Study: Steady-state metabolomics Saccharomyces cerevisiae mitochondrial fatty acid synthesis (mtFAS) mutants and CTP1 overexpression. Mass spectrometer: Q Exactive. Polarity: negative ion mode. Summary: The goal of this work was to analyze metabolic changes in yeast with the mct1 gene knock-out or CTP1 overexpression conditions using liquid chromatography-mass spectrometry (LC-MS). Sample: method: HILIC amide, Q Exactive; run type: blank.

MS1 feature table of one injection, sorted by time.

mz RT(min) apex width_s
184.026 5.08 8.8e5 2
135.044 5.08 8.6e5 8
157.016 5.08 8.0e5 1
106.045 5.09 3.4e6 3
108.040 5.09 3.0e6 3
97.005 5.09 2.6e6 3
160.015 5.09 8.2e5 7
91.034 5.09 2.0e6 12
124.015 5.10 1.9e6 3
106.005 5.10 1.2e6 3
107.013 5.10 7.7e5 2
81.046 5.10 2.9e6 2
254.116 5.10 1.4e6 1
245.115 5.10 9.1e5 7
151.099 5.11 1.3e6 7
163.099 5.11 8.2e5 29
121.028 5.12 4.0e6 1
132.021 5.12 3.7e6 1
144.044 5.12 3.6e6 1
97.005 5.12 3.5e6 1
81.046 5.12 3.4e6 5
118.005 5.12 2.5e6 1
77.014 5.12 2.2e6 1
185.058 5.12 1.2e6 3
136.056 5.12 8.4e5 7
211.082 5.12 8.0e5 6
134.895 5.13 3.6e6 2
201.042 5.13 1.4e6 2
148.015 5.13 1.1e6 2
134.047 5.13 1.0e6 5
292.095 5.13 8.8e5 2
124.056 5.13 8.2e5 5
108.034 5.13 1.5e6 4
106.037 5.14 2.4e6 2
167.036 5.14 2.0e6 1
133.016 5.14 1.9e6 1
97.005 5.16 2.7e6 4
121.028 5.17 3.9e6 2
131.041 5.17 3.5e6 3
102.010 5.17 2.7e6 3
92.029 5.17 1.7e6 3
120.061 5.17 1.7e6 5
103.018 5.17 1.6e6 2
106.049 5.17 1.4e6 4
118.045 5.17 1.1e6 5
279.100 5.18 9.2e5 3
317.127 5.18 8.6e5 2
242.116 5.18 8.0e5 8
152.083 5.18 7.9e5 6
141.021 5.18 3.7e6 1
145.016 5.18 2.4e6 3
174.042 5.18 2.4e6 2
198.042 5.18 2.0e6 2
142.016 5.18 1.7e6 2
133.016 5.18 1.6e6 2
114.010 5.18 1.5e6 3
224.058 5.18 1.2e6 2
145.040 5.18 1.2e6 4
157.016 5.18 1.0e6 3
172.027 5.18 9.5e5 2
144.032 5.18 8.8e5 5
134.047 5.18 8.3e5 7
253.103 5.19 8.4e5 17
134.895 5.21 3.6e6 1
285.110 5.22 9.3e5 14
106.037 5.23 1.6e6 1
118.045 5.23 8.7e5 2
107.038 5.24 4.0e6 1
141.021 5.24 3.9e6 3
121.028 5.24 2.8e6 1
209.058 5.24 1.7e6 6
114.010 5.24 1.6e6 5
112.986 5.24 1.2e6 7
81.046 5.24 2.5e6 7
101.000 5.24 8.3e5 3
306.111 5.25 9.9e5 5
284.126 5.25 9.9e5 11
247.074 5.25 8.2e5 6
106.037 5.26 3.9e6 1
216.053 5.26 1.2e6 5
309.122 5.26 1.0e6 2
265.084 5.26 1.0e6 5
307.142 5.26 8.4e5 15
202.062 5.26 7.9e5 11
236.069 5.27 9.0e5 5
243.063 5.27 8.0e5 10
344.137 5.28 9.4e5 4
118.005 5.30 2.9e6 2
145.016 5.30 1.9e6 2
124.015 5.30 1.8e6 3
168.032 5.30 1.3e6 3
157.016 5.30 9.3e5 2
203.069 5.30 8.6e5 8
132.032 5.30 7.8e5 6
121.028 5.30 3.4e6 3
141.021 5.30 3.2e6 2
97.005 5.30 2.8e6 3
84.028 5.30 2.3e6 3
122.056 5.30 1.7e6 3
156.032 5.30 1.6e6 1
175.026 5.30 1.4e6 2
130.029 5.30 1.4e6 2
103.018 5.30 1.1e6 3
183.043 5.30 1.1e6 2
145.040 5.30 1.1e6 7
142.016 5.30 9.6e5 2
156.040 5.30 8.3e5 2
118.044 5.31 1.1e6 2
81.046 5.32 2.8e6 7
101.000 5.32 1.1e6 3
121.028 5.36 3.8e6 2
103.018 5.36 1.3e6 2
97.005 5.36 2.6e6 2
134.047 5.36 1.0e6 7
93.013 5.36 8.1e5 6
89.018 5.36 8.0e5 5
108.040 5.38 3.0e6 2
141.021 5.38 2.9e6 1
118.005 5.38 2.0e6 2
120.061 5.38 1.5e6 3
106.048 5.38 1.1e6 2
168.032 5.38 1.1e6 4
121.028 5.39 3.1e6 2
238.085 5.39 2.6e6 3
198.042 5.39 1.5e6 2
147.040 5.39 1.3e6 2
103.018 5.39 1.1e6 2
106.049 5.39 8.5e5 3
307.142 5.39 9.3e5 2
134.895 5.40 1.2e6 4
283.264 5.42 2.0e6 4
117.929 5.42 2.0e6 15
281.248 5.43 1.0e6 4
114.934 5.43 8.7e5 18
118.045 5.43 8.0e5 1
164.058 5.45 1.1e6 2
120.033 5.45 9.5e5 8
99.020 5.46 3.9e6 8
146.056 5.46 3.3e6 3
141.021 5.46 3.1e6 2
135.020 5.46 2.8e6 8
97.005 5.46 2.8e6 2
124.015 5.46 2.0e6 2
122.056 5.46 1.7e6 3
134.040 5.46 1.6e6 4
147.040 5.46 1.4e6 2
142.016 5.46 1.2e6 2
103.018 5.46 1.1e6 2
134.047 5.46 8.0e5 4
144.032 5.46 7.8e5 2
121.028 5.46 3.5e6 2
118.005 5.46 2.6e6 2
77.014 5.46 2.0e6 2
198.042 5.46 1.9e6 2
121.056 5.46 1.8e6 2
108.034 5.46 1.2e6 5
174.050 5.46 9.9e5 2
118.045 5.46 1.2e6 2
157.016 5.46 8.6e5 1
103.018 5.47 8.1e5 1
106.036 5.50 1.7e6 1
106.038 5.50 3.9e6 2
81.046 5.50 3.6e6 4
132.040 5.50 3.5e6 2
165.042 5.50 1.5e6 10
92.029 5.50 1.5e6 4
120.044 5.50 1.3e6 4
216.053 5.50 1.2e6 4
98.036 5.50 1.2e6 9
106.030 5.50 8.5e5 4
151.026 5.50 7.8e5 17
131.041 5.50 3.6e6 1
135.032 5.50 3.5e6 2
185.047 5.50 3.3e6 8
123.020 5.50 3.2e6 4
118.005 5.50 2.8e6 1
148.063 5.50 2.8e6 49
97.005 5.50 2.6e6 1
145.016 5.50 1.9e6 1
171.031 5.50 1.7e6 2
124.015 5.50 1.6e6 1
114.010 5.50 1.6e6 3
250.085 5.50 1.5e6 7
133.016 5.50 1.4e6 2
147.040 5.50 1.4e6 2
148.016 5.50 1.2e6 1
169.040 5.50 1.2e6 2
183.031 5.50 1.1e6 2
221.058 5.50 1.1e6 2
145.040 5.50 1.0e6 1
93.029 5.50 8.7e5 12
220.063 5.51 1.0e6 5
132.032 5.51 9.7e5 7
113.000 5.51 9.6e5 8
292.131 5.52 9.1e5 6
332.137 5.52 8.5e5 11
146.047 5.53 2.9e6 3
124.015 5.53 2.7e6 1
174.042 5.53 2.2e6 4
106.037 5.53 1.9e6 1
